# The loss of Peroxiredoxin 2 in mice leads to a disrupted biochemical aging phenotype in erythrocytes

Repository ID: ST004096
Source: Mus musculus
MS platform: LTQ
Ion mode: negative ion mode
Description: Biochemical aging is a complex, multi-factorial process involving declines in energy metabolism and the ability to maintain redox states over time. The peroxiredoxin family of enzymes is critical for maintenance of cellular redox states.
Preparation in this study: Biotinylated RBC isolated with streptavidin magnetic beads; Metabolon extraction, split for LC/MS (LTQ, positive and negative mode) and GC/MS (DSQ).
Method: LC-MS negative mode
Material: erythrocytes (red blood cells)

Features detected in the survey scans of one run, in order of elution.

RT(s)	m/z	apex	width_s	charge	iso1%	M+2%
282	344.9	3.2e3	5	-	-	-
282	340.9	3.2e3	8	-	-	-
282	222.2	3.1e3	7	-	-	-
282	456.6	2.3e3	8	-	-	-
282	459.3	2.3e3	2	-	-	-
282	378.3	2.2e3	1	-	-	-
282	322.7	2.0e3	1	-	-	-
282	624.3	2.0e3	11	-	-	-
282	367.3	1.8e3	2	-	-	-
282	610.0	1.5e3	4	-	-	-
282	628.4	1.5e3	4	-	-	-
282	330.6	6.5e3	11	-	-	-
282	268.4	4.9e3	4	-	-	-
282	328.2	4.0e3	9	-	-	-
282	395.7	2.3e3	3	-	-	-
282	493.5	2.0e3	3	1	47	-
282	622.6	1.7e3	2	-	-	-
282	610.7	1.5e3	3	-	-	-
283	348.6	3.0e3	13	-	-	-
283	398.7	2.9e3	4	-	-	-
283	329.8	2.7e3	4	-	-	-
283	538.8	2.2e3	3	-	-	-
283	375.1	1.9e3	5	-	-	-
283	455.2	4.5e3	2	-	-	-
283	399.6	2.2e3	9	-	-	-
283	292.5	2.1e3	4	-	-	-
283	346.7	2.1e3	3	-	-	-
283	465.7	1.7e3	4	-	-	-
284	324.8	3.0e3	4	-	-	-
284	358.1	2.5e3	4	-	-	-
284	543.1	1.6e3	8	-	-	-
284	271.3	6.4e3	7	-	-	-
284	357.3	4.0e3	3	-	-	-
284	429.4	2.9e3	2	-	-	-
284	366.6	2.1e3	6	-	-	-
284	407.8	1.8e3	8	-	-	-
284	350.6	1.8e3	9	-	-	-
285	338.6	5.0e3	5	-	-	-
285	288.4	3.3e3	4	-	-	-
285	790.6	3.1e3	3	1	72	-
285	409.0	1.6e3	4	-	-	-
285	328.8	5.5e3	9	-	-	-
285	612.8	2.9e3	2	-	-	-
285	393.8	2.8e3	6	-	-	-
285	417.6	2.5e3	4	-	-	-
285	501.6	2.3e3	4	-	-	-
285	374.6	2.1e3	7	-	-	-
285	594.1	2.0e3	7	-	-	-
285	401.8	2.0e3	3	-	-	-
285	791.0	1.8e3	4	-	-	-
285	404.4	1.6e3	4	-	-	-
285	334.6	8.1e3	19	-	-	-
285	400.4	3.8e3	4	-	-	-
285	477.9	2.5e3	2	-	-	-
285	428.2	2.4e3	6	-	-	-
285	442.5	2.1e3	8	-	-	-
285	688.8	1.6e3	6	-	-	-
286	466.9	2.0e3	7	-	-	-
286	522.6	1.9e3	3	-	-	-
286	625.4	1.9e3	3	-	-	-
286	441.5	1.7e3	9	-	-	-
286	431.4	1.7e3	11	-	-	-
286	523.6	1.6e3	3	-	-	-
286	468.5	1.6e3	5	-	-	-
286	387.8	1.6e3	4	-	-	-
286	397.9	1.5e3	5	-	-	-
286	418.5	3.4e3	5	-	-	-
286	304.5	2.5e3	3	-	-	-
286	600.8	1.9e3	2	-	-	-
286	616.3	1.7e3	3	-	-	-
286	558.1	1.7e3	3	-	-	-
286	540.8	1.6e3	3	-	-	-
286	479.5	1.5e3	3	-	-	-
287	367.5	2.7e3	9	-	-	-
287	494.6	1.7e3	4	-	-	-
287	564.5	1.6e3	3	-	-	-
287	434.8	1.5e3	5	-	-	-
287	459.7	1.5e3	6	-	-	-
287	396.7	3.6e3	3	-	-	-
287	296.3	3.4e3	13	-	-	-
287	398.6	3.3e3	6	-	-	-
287	373.5	3.0e3	8	-	-	-
287	402.8	2.0e3	5	-	-	-
287	174.1	2.0e3	4	-	-	-
287	476.9	1.7e3	4	-	-	-
287	569.5	1.7e3	4	-	-	-
287	453.7	1.7e3	4	-	-	-
287	539.3	1.6e3	6	-	-	-
288	424.3	8.3e3	4	-	-	-
288	440.5	5.9e3	11	-	-	-
288	301.2	4.5e3	11	-	-	-
288	585.6	2.8e3	4	-	-	-
288	859.2	2.0e3	3	-	-	-
288	368.6	2.0e3	2	-	-	-
288	335.5	1.8e3	5	-	-	-
288	397.5	1.8e3	4	-	-	-
288	427.5	1.8e3	4	-	-	-
288	274.1	1.7e3	5	-	-	-
288	385.3	1.7e3	4	-	-	-
288	854.0	1.7e3	2	-	-	-
288	384.3	1.7e3	3	-	-	-
288	445.2	1.6e3	4	-	-	-
288	631.5	1.5e3	7	-	-	-
288	310.5	4.1e3	5	-	-	-
288	404.0	3.7e3	3	-	-	-
288	370.3	3.3e3	4	-	-	-
288	418.7	3.3e3	1	-	-	-
288	326.2	3.2e3	2	-	-	-
288	441.7	3.0e3	4	-	-	-
288	406.9	2.9e3	3	-	-	-
288	390.4	2.1e3	3	-	-	-
288	583.9	2.0e3	8	-	-	-
288	421.5	1.6e3	5	-	-	-
288	422.7	1.5e3	4	-	-	-
289	381.6	4.9e3	4	-	-	-
289	406.0	4.1e3	3	-	-	-
289	432.7	3.7e3	2	-	-	-
289	224.2	2.7e3	5	-	-	-
289	460.8	2.6e3	9	-	-	-
289	378.8	2.4e3	3	-	-	-
289	405.3	2.2e3	3	-	-	-
289	394.2	2.1e3	3	-	-	-
289	471.5	1.9e3	3	-	-	-
289	518.2	1.9e3	3	-	-	-
289	437.0	1.9e3	8	-	-	-
289	482.6	1.8e3	5	-	-	-
289	352.3	1.6e3	4	-	-	-
289	818.0	1.5e3	5	-	-	-
289	388.4	1.5e3	6	-	-	-
289	380.1	5.0e3	2	-	-	-
289	140.2	3.3e3	9	-	-	-
289	443.7	2.3e3	4	1	31	-
289	382.2	2.2e3	3	-	-	-
289	446.8	1.8e3	4	-	-	-
289	361.2	1.6e3	4	-	-	-
289	480.9	1.5e3	5	-	-	-
289	300.5	3.9e3	3	-	-	-
289	376.4	3.5e3	4	-	-	-
289	356.1	3.4e3	2	-	-	-
289	287.1	3.1e3	4	-	-	-
289	524.4	2.8e3	7	-	-	-
289	439.6	2.7e3	2	-	-	-
289	398.3	2.3e3	4	-	-	-
289	350.9	2.1e3	4	-	-	-
289	498.2	1.6e3	2	-	-	-
289	708.1	1.5e3	4	-	-	-
290	315.2	1.6e4	2	-	-	-
290	299.3	7.8e3	3	-	-	-
290	194.3	4.3e3	9	-	-	-
290	208.1	3.9e3	13	-	-	-
290	417.1	3.5e3	5	-	-	-
290	429.6	2.8e3	4	-	-	-
290	415.9	2.2e3	4	-	-	-
290	601.6	1.7e3	4	-	-	-
290	492.6	1.7e3	4	-	-	-
290	511.8	1.6e3	7	-	-	-
290	314.3	5.7e3	3	-	-	-
290	234.2	2.7e3	4	-	-	-
290	286.3	2.3e3	3	-	-	-
290	430.6	2.0e3	2	-	-	-
290	436.4	2.0e3	3	-	-	-
290	323.4	1.9e3	6	-	-	-
290	477.9	1.5e3	4	-	-	-
291	313.2	1.4e4	3	-	-	-
291	266.4	8.2e3	3	-	-	-
291	328.2	4.0e3	6	-	-	-
291	324.5	2.7e3	5	-	-	-
291	615.0	2.5e3	4	-	-	-
291	391.0	2.0e3	2	-	-	-
291	574.2	1.9e3	11	-	-	-
291	454.8	1.8e3	4	-	-	-
291	661.8	1.7e3	6	-	-	-
291	288.3	1.5e3	3	-	-	-
291	344.6	1.3e4	2	-	-	-
291	345.5	1.2e4	2	1	35	-
291	238.2	9.5e3	2	-	-	-
291	342.7	5.5e3	3	-	-	-
291	275.0	3.3e3	13	-	-	-
291	264.3	2.9e3	4	-	-	-
291	308.6	2.7e3	7	-	-	-
291	414.1	2.3e3	3	-	-	-
291	357.7	2.3e3	4	-	-	-
291	292.4	2.0e3	10	-	-	-
292	343.6	8.0e3	2	-	-	-
292	341.4	2.6e3	4	-	-	-
292	378.6	2.6e3	3	-	-	-
292	592.4	1.9e3	3	-	-	-
292	216.2	1.7e3	8	-	-	-
292	361.0	1.7e3	3	-	-	-
292	467.6	1.7e3	3	-	-	-
292	573.3	1.7e3	6	-	-	-
292	337.4	2.7e3	3	-	-	-
292	460.3	2.1e3	6	-	-	-
292	350.0	1.6e3	3	-	-	-
293	371.1	3.6e3	5	-	-	-
293	414.6	3.2e3	6	-	-	-
293	350.4	3.0e3	5	-	-	-
293	392.9	2.9e3	3	-	-	-
293	484.7	2.9e3	6	-	-	-
293	449.7	2.4e3	2	-	-	-
